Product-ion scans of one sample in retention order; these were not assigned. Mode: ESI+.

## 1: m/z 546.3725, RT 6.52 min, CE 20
[86.0969]=6
[104.1075]=84
[105.1099]=6
[184.0720]=80
[185.0775]=5
[526.3325]=5
[528.3454]=4
[544.3400]=100

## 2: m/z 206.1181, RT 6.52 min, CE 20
[206.1168]=100

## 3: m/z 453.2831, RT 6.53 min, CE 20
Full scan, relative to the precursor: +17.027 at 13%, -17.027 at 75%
[81.0699]=13
[95.0854]=14
[98.9846]=25
[109.1013]=10
[155.0094]=80
[173.0198]=20
[245.2255]=11
[263.2367]=34
[337.2744]=100
[338.2787]=23
[339.2897]=43
[340.2932]=13
[341.3029]=14
[417.2413]=57
[418.2429]=14
[419.2548]=46
[420.2593]=14
[421.2693]=12

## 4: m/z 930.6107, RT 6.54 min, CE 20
[496.3408]=100
[497.3435]=25
[498.3469]=4
[522.3558]=8
[524.3711]=16

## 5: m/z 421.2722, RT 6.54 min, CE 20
[155.0091]=100

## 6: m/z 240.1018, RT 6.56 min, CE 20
[240.1010]=100

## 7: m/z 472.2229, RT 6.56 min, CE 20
[98.9857]=80
[155.0095]=63
[165.0900]=100
[173.0202]=54
[269.2265]=51
[279.1597]=88
[287.2350]=93
[313.2726]=91
[361.2750]=82
[393.2445]=76
[470.3164]=61

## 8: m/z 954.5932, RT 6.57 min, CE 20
[496.3405]=100
[497.3446]=29
[498.3449]=3
[520.3400]=10
[522.3570]=23
[523.3620]=6
[524.3718]=44
[525.3756]=5

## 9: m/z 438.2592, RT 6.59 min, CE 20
[155.0106]=97
[173.0212]=40
[339.2916]=100
[419.2560]=58

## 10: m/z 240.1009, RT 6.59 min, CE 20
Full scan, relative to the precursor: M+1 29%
[240.1012]=100

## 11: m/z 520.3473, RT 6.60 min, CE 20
[86.0967]=3
[104.1075]=79
[184.0723]=100
[185.0762]=3
[504.3475]=3
[506.3611]=4
[520.3400]=27

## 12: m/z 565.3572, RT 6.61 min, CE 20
[104.1075]=100
[184.0714]=58
[544.3407]=29
[545.3470]=35

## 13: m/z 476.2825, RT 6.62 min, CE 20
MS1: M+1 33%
[98.9846]=100
[104.1076]=36
[133.0999]=24
[155.0097]=31
[173.0205]=69
[184.0716]=20
[189.1618]=16
[203.1790]=39
[269.2274]=60
[287.2363]=92
[288.2440]=29
[289.2502]=22
[361.2748]=80
[362.2800]=22
[363.2905]=57
[441.2401]=49
[443.2553]=27
[459.2491]=37

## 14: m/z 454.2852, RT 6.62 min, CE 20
[81.0704]=12
[95.0855]=24
[98.9846]=34
[109.1016]=15
[155.0098]=95
[173.0200]=27
[263.2372]=40
[265.2533]=18
[337.2747]=100
[338.2778]=29
[339.2902]=73
[340.2933]=20
[341.3058]=22
[417.2415]=43
[418.2469]=14
[419.2575]=57
[420.2578]=15
[421.2716]=19

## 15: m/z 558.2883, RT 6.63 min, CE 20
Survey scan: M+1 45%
[104.1069]=12
[184.0719]=15
[329.2141]=16
[347.2210]=100
[348.2258]=21
[542.3250]=30
[543.3329]=8
[544.3424]=12

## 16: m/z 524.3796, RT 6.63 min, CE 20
[104.1075]=66
[105.1108]=4
[184.0723]=100
[185.0757]=5
[506.3617]=5
[522.3566]=26
[524.3722]=90

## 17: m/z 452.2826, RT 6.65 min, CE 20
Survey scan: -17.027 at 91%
[83.0861]=7
[95.0859]=13
[98.9843]=26
[109.1016]=8
[121.1013]=9
[155.0092]=76
[173.0198]=19
[245.2261]=11
[263.2365]=38
[265.2530]=10
[337.2746]=100
[338.2770]=21
[339.2891]=46
[340.2948]=11
[417.2399]=50
[418.2466]=10
[419.2568]=43
[420.2606]=10

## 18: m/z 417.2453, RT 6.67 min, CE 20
[155.0082]=100

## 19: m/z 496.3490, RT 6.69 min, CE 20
[86.0965]=3
[104.1073]=58
[184.0721]=100
[185.0754]=5
[478.3302]=4

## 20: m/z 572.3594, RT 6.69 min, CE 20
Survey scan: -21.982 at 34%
[104.1076]=63
[184.0726]=56
[565.3552]=68
[565.8532]=39
[570.3550]=100

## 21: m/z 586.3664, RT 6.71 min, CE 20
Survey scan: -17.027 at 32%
[104.1079]=100
[566.3208]=81

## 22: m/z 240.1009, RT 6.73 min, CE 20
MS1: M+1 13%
[240.1013]=100

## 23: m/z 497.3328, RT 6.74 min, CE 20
[86.0965]=3
[104.1073]=57
[105.1109]=3
[184.0720]=100
[185.0754]=5
[478.3301]=5

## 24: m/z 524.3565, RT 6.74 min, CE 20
[86.0967]=3
[104.1074]=66
[105.1107]=4
[184.0721]=100
[185.0753]=6
[506.3615]=5
[522.3567]=25

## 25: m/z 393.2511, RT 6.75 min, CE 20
[155.0096]=100

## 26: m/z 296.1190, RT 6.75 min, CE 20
[87.0442]=100
[129.0546]=55
[296.1173]=60

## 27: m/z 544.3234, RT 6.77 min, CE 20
[86.0971]=7
[104.1076]=100
[184.0721]=100
[542.3204]=10

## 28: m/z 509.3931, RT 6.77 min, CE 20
[86.0973]=5
[104.1075]=100
[105.1109]=7
[124.9985]=4
[184.0725]=42
[492.3453]=3

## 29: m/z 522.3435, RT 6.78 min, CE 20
[104.1074]=68
[105.1108]=3
[184.0722]=100
[185.0757]=5
[506.3609]=4
[520.3409]=9

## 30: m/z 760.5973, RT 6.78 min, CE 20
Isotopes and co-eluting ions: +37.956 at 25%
[184.0720]=90
[743.4243]=7
[758.5687]=100

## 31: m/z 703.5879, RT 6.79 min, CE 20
[184.0721]=100
[185.0757]=5
[683.9312]=3
[701.5598]=13

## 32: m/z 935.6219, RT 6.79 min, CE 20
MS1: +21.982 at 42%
[496.3406]=100
[497.3444]=46
[498.3457]=12
[522.3560]=13
[523.3630]=5
[524.3719]=78
[525.3755]=22

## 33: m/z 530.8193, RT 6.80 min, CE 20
[104.1072]=100

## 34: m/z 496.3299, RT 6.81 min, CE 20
[104.1074]=61
[105.1108]=3
[184.0722]=100
[185.0755]=5
[478.3304]=5

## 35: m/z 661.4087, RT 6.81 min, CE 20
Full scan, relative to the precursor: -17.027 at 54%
[413.3051]=74
[431.3153]=100
[432.3164]=42
[496.3376]=29

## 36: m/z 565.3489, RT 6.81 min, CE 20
[104.1080]=100
[184.0724]=82

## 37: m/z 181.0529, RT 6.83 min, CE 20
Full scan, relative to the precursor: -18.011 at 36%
[69.0339]=100

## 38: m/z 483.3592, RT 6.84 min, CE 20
[86.0962]=6
[104.1077]=100
[105.1112]=5
[124.9991]=4
[184.0721]=25
[481.3479]=8
[483.3641]=34

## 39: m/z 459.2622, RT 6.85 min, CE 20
[155.0108]=100
[342.3137]=77
[422.2758]=79

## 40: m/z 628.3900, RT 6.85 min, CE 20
[414.3011]=100
[620.8849]=44
[621.3909]=46

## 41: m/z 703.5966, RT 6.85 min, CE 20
[184.0720]=100
[185.0757]=5
[496.3439]=4
[683.9360]=4
[701.5599]=15

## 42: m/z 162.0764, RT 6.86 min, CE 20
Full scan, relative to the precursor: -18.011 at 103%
[74.0599]=100

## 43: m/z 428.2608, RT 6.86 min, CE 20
[71.0861]=13
[81.0701]=5
[83.0855]=5
[85.1020]=7
[95.0858]=10
[98.9847]=16
[109.1013]=8
[123.1174]=3
[155.0090]=47
[173.0199]=9
[239.2357]=9
[311.2587]=9
[313.2740]=100
[314.2777]=19
[391.2283]=8
[393.2415]=99
[394.2430]=21
[395.2465]=4

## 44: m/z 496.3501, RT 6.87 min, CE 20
[104.1074]=59
[105.1108]=3
[184.0722]=100
[185.0754]=5
[478.3302]=5

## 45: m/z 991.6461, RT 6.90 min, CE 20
[496.3390]=100
[497.3429]=24
[599.4431]=13
[989.6566]=24

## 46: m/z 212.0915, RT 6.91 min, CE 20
[212.0949]=100

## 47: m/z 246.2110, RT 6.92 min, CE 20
[113.0345]=100

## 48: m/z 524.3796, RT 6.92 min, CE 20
[86.0967]=3
[104.1076]=73
[105.1108]=4
[184.0724]=100
[185.0758]=7
[506.3607]=5
[522.3562]=28
[524.3719]=94

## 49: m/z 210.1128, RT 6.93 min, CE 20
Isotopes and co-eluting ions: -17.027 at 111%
[101.0411]=100

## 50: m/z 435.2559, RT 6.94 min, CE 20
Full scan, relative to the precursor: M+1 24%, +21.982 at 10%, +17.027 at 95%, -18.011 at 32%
[98.9840]=41
[155.0085]=100
[263.2359]=45
[337.2747]=73
[339.2884]=50
[417.2418]=31

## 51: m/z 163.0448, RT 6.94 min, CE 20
[74.0602]=100

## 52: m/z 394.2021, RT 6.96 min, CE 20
[120.0804]=100
[155.0096]=89
[235.1081]=79
[263.1028]=51
[394.1990]=39

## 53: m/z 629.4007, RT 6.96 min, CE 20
[620.8980]=90
[621.3940]=100

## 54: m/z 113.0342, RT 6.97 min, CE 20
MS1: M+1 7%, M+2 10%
[113.0357]=100

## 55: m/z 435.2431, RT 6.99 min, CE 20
[98.9845]=43
[155.0090]=82
[263.2372]=51
[337.2730]=100
[339.2916]=77
[417.2400]=42
[419.2567]=43

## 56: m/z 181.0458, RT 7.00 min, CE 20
[69.0340]=100

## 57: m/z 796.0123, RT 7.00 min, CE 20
[496.3404]=100

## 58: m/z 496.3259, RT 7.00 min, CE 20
[86.0965]=3
[104.1073]=62
[184.0720]=100
[185.0753]=5
[478.3296]=5

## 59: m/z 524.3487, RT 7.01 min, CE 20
[86.0967]=3
[104.1073]=69
[105.1107]=4
[184.0721]=100
[185.0756]=5
[506.3618]=6
[522.3552]=28

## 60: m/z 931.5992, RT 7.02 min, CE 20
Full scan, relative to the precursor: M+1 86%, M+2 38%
[496.3400]=100
[497.3444]=28
[498.3477]=5
[522.3558]=7
[524.3719]=23
[525.3749]=6

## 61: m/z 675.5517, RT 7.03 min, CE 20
[184.0723]=100
[675.5447]=33

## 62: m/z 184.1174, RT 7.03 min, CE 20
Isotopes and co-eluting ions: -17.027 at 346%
[75.0441]=100

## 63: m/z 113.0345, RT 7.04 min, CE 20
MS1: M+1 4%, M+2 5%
[70.0287]=62
[113.0349]=100

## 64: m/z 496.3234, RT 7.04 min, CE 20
[86.0965]=3
[104.1073]=62
[105.1105]=3
[184.0719]=100
[185.0753]=5
[478.3299]=5

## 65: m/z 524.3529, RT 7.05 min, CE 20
[86.0965]=4
[104.1074]=78
[105.1108]=4
[184.0720]=100
[185.0753]=5
[506.3617]=6
[522.3558]=30

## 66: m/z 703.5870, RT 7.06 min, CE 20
[184.0719]=100
[185.0773]=5
[701.5638]=17

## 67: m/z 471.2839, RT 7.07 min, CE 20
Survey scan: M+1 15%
[98.9846]=8
[155.0098]=69
[173.0185]=13
[184.0725]=12
[239.2329]=15
[311.2600]=11
[313.2742]=100
[314.2766]=23
[393.2414]=100
[394.2434]=23
[469.3146]=14

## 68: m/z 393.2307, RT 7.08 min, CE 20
[120.0804]=100
[155.0100]=64
[235.1069]=64

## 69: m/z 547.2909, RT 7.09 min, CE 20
[104.1078]=38
[137.0451]=100
[184.0727]=45
[544.3405]=15
[545.3448]=27

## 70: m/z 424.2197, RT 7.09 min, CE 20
[149.1313]=34
[155.0089]=73
[195.1362]=37
[231.1583]=35
[311.2605]=47
[313.2755]=100
[391.2230]=44
[393.2397]=98

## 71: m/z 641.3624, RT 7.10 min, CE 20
[430.2971]=100

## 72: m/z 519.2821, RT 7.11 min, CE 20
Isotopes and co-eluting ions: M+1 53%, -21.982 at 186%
[86.0968]=5
[98.9842]=3
[104.1076]=84
[184.0723]=100
[185.0747]=4
[287.2380]=5
[361.2754]=5
[459.2491]=4
[502.3221]=3
[504.3479]=8

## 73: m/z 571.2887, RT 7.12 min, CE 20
[104.1074]=14
[137.0452]=100

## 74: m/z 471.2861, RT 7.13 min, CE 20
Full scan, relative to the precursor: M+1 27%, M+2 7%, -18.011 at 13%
[81.0699]=6
[98.9837]=8
[104.1079]=5
[109.1022]=4
[155.0096]=55
[173.0201]=7
[239.2373]=16
[311.2588]=11
[313.2739]=100
[314.2784]=22
[315.2822]=4
[391.2226]=6
[393.2421]=97
[394.2452]=21
[469.3138]=7

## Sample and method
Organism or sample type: Homo sapiens
MS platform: Bruker Impact II QqTOF
Clinical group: compensated NAFLD-related cirrhosis
Material: serum
Method: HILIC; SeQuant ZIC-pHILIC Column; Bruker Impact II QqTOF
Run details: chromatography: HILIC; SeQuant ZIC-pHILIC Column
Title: Cirrhosis-related metabolomics study
